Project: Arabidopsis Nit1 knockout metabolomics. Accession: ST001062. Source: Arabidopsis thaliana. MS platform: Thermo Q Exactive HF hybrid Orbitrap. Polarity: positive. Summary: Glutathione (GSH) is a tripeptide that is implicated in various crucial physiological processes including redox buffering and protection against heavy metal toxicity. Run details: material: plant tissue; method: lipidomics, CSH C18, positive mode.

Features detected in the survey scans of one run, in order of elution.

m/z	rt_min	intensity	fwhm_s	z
271.144	0.68	1.1e6	3	-
318.191	0.68	9.4e5	2	1
437.194	0.69	7.8e5	2	-
453.168	0.69	7.8e5	2	-
301.285	0.69	7.7e5	2	-
502.317	0.69	5.8e5	2	-
172.170	0.70	6.9e5	2	-
256.227	0.71	1.0e6	3	1
428.385	0.73	1.8e6	2	-
363.262	0.73	1.4e6	2	-
343.227	0.73	1.2e6	3	1
1045.327	0.73	4.6e5	3	2
382.295	0.73	4.6e5	2	-
509.273	0.74	4.0e6	2	-
504.317	0.74	2.8e6	1	-
272.259	0.74	2.3e6	2	-
214.252	0.74	1.3e6	2	-
325.237	0.74	1.1e6	1	-
599.410	0.75	4.2e6	1	-
230.248	0.75	1.9e6	1	-
378.290	0.75	1.3e6	1	-
301.216	0.75	8.8e5	2	1
288.253	0.75	8.1e5	2	-
358.295	0.75	8.1e5	2	-
330.264	0.75	6.4e5	2	-
831.451	0.75	5.9e5	1	1
295.227	0.75	5.7e5	2	-
383.258	0.75	5.6e5	1	-
833.465	0.75	4.9e5	1	-
283.206	0.75	4.9e5	1	-
357.147	0.75	4.8e5	2	1
365.248	0.75	4.8e5	1	-
237.185	0.75	4.7e5	2	-
338.269	0.76	3.7e6	1	-
376.306	0.76	3.0e6	2	-
315.193	0.76	1.8e6	2	-
135.117	0.76	1.5e6	2	-
213.149	0.76	1.3e6	1	-
275.201	0.76	1.3e6	2	-
297.243	0.76	9.9e5	1	-
181.122	0.76	9.1e5	2	1
219.174	0.76	8.8e5	2	-
337.235	0.76	5.7e5	2	-
316.285	0.76	5.2e5	2	-
149.023	0.80	3.2e6	22	-
331.217	0.80	5.0e5	6	1
293.211	0.84	2.6e6	3	1
338.269	0.84	8.8e5	3	1
315.193	0.84	4.5e5	3	-
332.280	0.85	1.0e6	4	1
131.129	0.87	1.8e6	5	-
599.410	0.87	1.2e6	4	1
221.117	0.87	4.9e5	4	1
279.102	0.88	6.8e5	3	1
255.178	0.88	6.6e5	5	1
233.112	0.88	5.4e5	5	-
518.325	0.90	1.7e6	6	1
244.227	0.90	6.5e5	5	1
391.263	0.90	4.8e5	5	1
277.216	0.92	4.5e5	5	1
131.129	0.93	1.3e6	6	-
316.285	0.95	8.6e5	5	1
327.232	0.96	1.0e6	4	1
141.001	0.97	2.6e6	9	-
316.227	0.97	5.2e5	4	1
149.024	0.98	2.7e6	4	-
304.300	0.98	2.1e6	3	1
371.163	0.98	7.4e5	7	1
293.211	0.98	5.3e5	6	1
294.207	0.99	8.8e5	3	1
308.256	1.01	3.1e6	4	1
268.264	1.01	3.0e6	4	1
267.186	1.01	2.2e6	8	-
163.133	1.02	1.3e6	9	-
480.354	1.02	1.3e6	3	1
422.375	1.03	9.2e5	4	1
267.173	1.05	7.2e5	3	1
520.341	1.05	3.9e6	3	1
367.246	1.05	7.6e5	3	1
537.304	1.06	1.5e6	3	1
532.349	1.06	8.7e5	4	1
214.080	1.07	1.1e6	18	-
256.300	1.07	9.8e5	3	1
383.259	1.08	1.8e6	3	1
478.293	1.08	9.5e5	3	1
364.270	1.08	6.5e5	3	1
271.227	1.10	4.9e5	6	1
599.410	1.11	3.8e6	9	1
335.126	1.11	3.1e6	2	1
351.100	1.11	7.1e5	2	1
279.232	1.11	5.5e5	4	1
318.301	1.12	2.7e6	4	1
255.244	1.12	4.5e5	3	1
141.001	1.13	3.2e6	14	-
131.129	1.14	6.7e5	9	-
268.194	1.15	2.5e6	3	-
613.411	1.15	1.8e6	3	1
820.522	1.15	1.2e6	3	1
184.100	1.15	1.1e6	2	1
532.349	1.15	5.8e5	3	1
185.108	1.15	5.2e5	2	-
775.464	1.15	4.9e5	3	1
542.322	1.15	4.8e5	3	1
277.217	1.16	2.5e6	3	1
340.285	1.16	1.5e6	4	1
466.293	1.16	8.7e5	3	1
295.227	1.16	2.0e6	4	1
317.209	1.16	7.4e5	3	1
130.159	1.17	3.8e6	33	-
478.293	1.17	9.5e5	3	1
397.293	1.18	9.0e5	5	1
163.133	1.19	1.4e6	18	-
399.251	1.20	5.1e6	3	1
357.300	1.20	5.9e5	5	1
444.309	1.20	4.6e5	3	-
579.293	1.21	3.4e6	2	1
409.274	1.21	3.1e6	4	1
317.115	1.21	2.7e6	3	1
366.264	1.21	2.3e6	3	1
209.081	1.21	7.1e5	3	-
265.144	1.21	6.4e5	2	-
121.029	1.21	6.3e5	3	-
323.197	1.21	5.8e5	3	-
191.070	1.21	4.6e5	3	-
674.440	1.22	2.3e6	4	1
264.254	1.23	3.6e6	3	1
269.209	1.23	6.4e5	3	1
308.280	1.24	2.9e6	3	1
291.253	1.24	1.8e6	3	1
292.285	1.24	1.3e6	3	1
383.259	1.24	5.6e5	4	1
352.306	1.24	5.1e5	3	1
815.456	1.25	4.6e5	3	1
418.353	1.26	3.5e6	3	1
488.275	1.26	2.6e6	3	1
355.285	1.26	2.1e6	5	1
510.257	1.26	1.1e6	3	1
214.102	1.26	1.1e6	33	-
411.251	1.26	4.8e5	3	-
390.322	1.26	2.2e6	4	1
373.295	1.26	1.7e6	4	1
131.129	1.29	5.8e5	16	-
1045.578	1.31	5.2e6	5	1
1045.829	1.31	3.3e6	5	1
530.348	1.31	2.0e6	3	1
1046.080	1.31	1.8e6	4	-
1046.330	1.31	9.1e5	5	-
502.317	1.32	2.4e6	3	1
485.290	1.32	1.2e6	3	1
1045.078	1.33	4.4e6	5	-
690.435	1.33	8.1e5	3	1
260.238	1.33	7.8e5	2	1
1044.827	1.34	2.1e6	5	-
663.372	1.34	5.5e5	8	-
799.461	1.34	4.4e5	4	1
1048.831	1.35	9.2e5	4	2
1048.581	1.35	9.0e5	4	2
797.446	1.38	6.8e5	3	1
518.322	1.38	6.6e5	3	1
672.424	1.40	5.8e5	7	1
409.274	1.40	2.0e6	4	1
522.356	1.40	6.8e5	3	1
302.306	1.40	6.2e5	3	1
395.277	1.41	4.4e6	3	1
390.322	1.41	1.5e6	3	1
418.353	1.41	1.5e6	3	1
454.293	1.41	1.4e6	3	1
784.477	1.41	6.5e5	3	1
355.285	1.41	6.4e5	3	1
373.295	1.41	5.9e5	3	1
291.232	1.44	1.4e6	3	1
308.259	1.44	5.4e5	3	1
273.221	1.44	4.9e5	3	1
149.024	1.44	4.5e6	2	-
141.001	1.46	3.0e6	11	-
332.332	1.47	2.4e6	3	1
615.246	1.48	7.0e5	3	1
367.264	1.48	4.8e6	2	1
349.253	1.48	1.2e6	3	-
350.255	1.48	8.0e5	50	1
300.290	1.51	5.4e5	3	1
228.232	1.52	2.9e6	2	1
375.322	1.52	7.6e5	3	1
825.477	1.52	2.0e6	3	1
820.522	1.52	1.6e6	3	1
522.356	1.52	7.2e5	3	1
403.233	1.52	6.5e5	3	1
619.436	1.52	6.0e5	4	1
305.248	1.53	8.6e5	7	1
315.175	1.53	6.6e5	2	-
261.243	1.53	6.2e5	2	-
293.248	1.55	1.0e6	3	1
676.456	1.57	4.3e6	3	1
510.356	1.57	3.4e6	3	1
590.427	1.57	7.7e5	3	1
698.438	1.57	4.8e5	3	1
634.453	1.57	4.5e5	4	1
546.401	1.58	8.5e5	3	1
326.269	1.58	5.8e5	4	1
502.374	1.59	1.0e6	3	1
